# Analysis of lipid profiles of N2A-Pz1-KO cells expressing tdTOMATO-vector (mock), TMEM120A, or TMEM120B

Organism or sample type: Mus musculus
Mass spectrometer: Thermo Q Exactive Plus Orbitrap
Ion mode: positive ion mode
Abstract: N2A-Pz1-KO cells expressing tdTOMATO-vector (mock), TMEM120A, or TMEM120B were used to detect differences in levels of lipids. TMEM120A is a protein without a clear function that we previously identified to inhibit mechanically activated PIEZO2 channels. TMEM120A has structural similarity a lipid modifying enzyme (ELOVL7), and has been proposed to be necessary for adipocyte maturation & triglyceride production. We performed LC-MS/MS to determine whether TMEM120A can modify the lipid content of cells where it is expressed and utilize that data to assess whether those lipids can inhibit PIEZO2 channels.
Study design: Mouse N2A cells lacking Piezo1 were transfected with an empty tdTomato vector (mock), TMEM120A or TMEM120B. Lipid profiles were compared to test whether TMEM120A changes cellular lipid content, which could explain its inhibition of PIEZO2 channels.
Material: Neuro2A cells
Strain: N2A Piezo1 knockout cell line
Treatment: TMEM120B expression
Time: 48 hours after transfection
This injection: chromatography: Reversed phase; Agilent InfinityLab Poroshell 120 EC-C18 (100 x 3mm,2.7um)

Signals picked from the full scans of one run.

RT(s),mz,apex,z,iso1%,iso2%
727,341.2444,7.3e5,1,26,-
727,461.3981,4.9e5,-,-,-
727,443.3876,1.3e5,-,-,-
727,395.3511,1.1e5,-,-,-
727,739.5666,1.0e5,-,-,-
727,566.4408,8.4e4,-,-,-
727,594.5447,2.2e5,1,52,-
727,364.3203,2.0e5,1,23,-
727,538.4824,1.8e5,1,39,-
727,592.4564,1.3e5,-,-,-
728,494.5652,2.6e5,-,-,-
728,581.5326,2.0e5,-,-,-
728,818.5897,1.1e5,-,-,-
728,780.5739,1.1e5,1,49,-
728,874.5427,9.1e4,1,55,-
728,674.5304,8.7e4,-,-,-
728,586.3836,9.6e4,-,-,-
728,501.4983,9.3e4,-,-,-
728,377.3403,8.3e4,-,-,-
729,704.6517,3.5e5,1,41,-
729,388.3777,3.5e5,1,26,-
729,487.4826,2.5e5,1,30,-
729,814.5414,1.1e5,-,-,-
729,425.4458,5.6e5,1,31,-
729,398.3734,2.1e5,1,34,-
730,393.3331,2.9e5,-,-,-
730,399.4302,2.0e5,1,33,-
730,411.4302,1.9e5,-,-,-
730,397.4146,1.3e5,-,-,-
730,819.3376,2.7e5,1,33,-
730,445.4357,2.0e5,-,-,-
730,685.9104,1.3e5,2,68,-
731,564.4016,5.4e5,1,38,-
731,371.3512,2.0e5,-,-,-
731,360.3462,2.0e5,-,-,-
731,462.4016,1.7e5,-,-,-
731,311.2576,1.7e5,-,-,-
731,439.4615,1.3e5,-,-,-
731,798.5609,1.3e5,1,59,-
731,355.3677,9.4e4,-,-,-
731,632.4639,9.2e4,-,-,-
731,451.3749,8.6e4,-,-,-
731,317.2445,3.5e5,1,21,-
731,393.3138,2.7e5,1,31,-
731,515.4064,2.2e5,1,36,-
731,748.5204,1.5e5,-,-,-
731,384.3331,9.5e4,-,-,-
732,796.2615,5.8e5,-,-,-
732,314.3047,4.0e5,-,-,-
732,541.5295,3.2e5,1,47,-
732,321.3147,2.2e5,-,-,-
732,876.2893,1.9e5,1,36,-
732,423.3628,1.8e5,-,-,-
732,396.3942,1.7e5,-,-,-
732,370.3866,1.5e5,-,-,-
732,760.5460,9.1e4,-,-,-
732,858.2778,8.8e4,-,-,-
732,560.4223,8.6e4,-,-,-
733,744.5139,5.4e5,1,43,10
733,382.3673,3.8e5,-,-,-
733,777.5823,2.7e5,-,-,-
733,376.2969,1.5e5,-,-,-
733,470.3833,1.1e5,-,-,-
733,649.6596,1.1e5,1,48,-
733,680.5214,1.0e5,-,-,-
733,636.4589,1.0e5,-,-,-
733,791.4799,8.8e4,-,-,-
733,459.3014,8.3e4,-,-,-
733,747.5159,3.3e5,-,-,-
733,769.4978,3.3e5,1,49,-
733,697.6571,2.6e5,1,51,-
733,357.3834,2.1e5,-,-,-
733,812.5414,1.4e5,-,-,-
733,393.3695,1.0e5,-,-,-
733,523.2990,8.6e4,-,-,-
733,357.2757,8.6e4,-,-,-
734,334.3076,5.7e5,1,23,-
734,369.3832,5.3e5,-,-,-
734,422.3597,5.1e5,-,-,-
734,752.5061,2.4e5,1,48,-
734,928.5742,1.6e5,1,60,-
734,810.5110,1.6e5,1,56,-
734,706.5367,1.0e5,-,-,-
734,445.3669,9.6e4,-,-,-
734,788.5424,8.7e4,-,-,-
734,854.5376,3.2e5,-,-,-
734,375.1560,3.0e5,1,24,-
734,365.1352,2.3e5,-,-,-
734,409.3281,2.2e5,1,23,-
734,509.3957,1.0e5,-,-,-
734,750.5271,9.4e4,-,-,-
734,467.3245,9.1e4,-,-,-
735,329.2421,7.6e5,-,-,-
735,387.3462,2.1e5,-,-,-
735,385.3457,1.4e5,-,-,-
735,774.5631,1.2e5,1,49,-
735,661.5267,8.9e4,-,-,-
735,730.5091,8.9e4,-,-,-
735,404.3727,2.5e5,-,-,-
735,366.3051,1.9e5,-,-,-
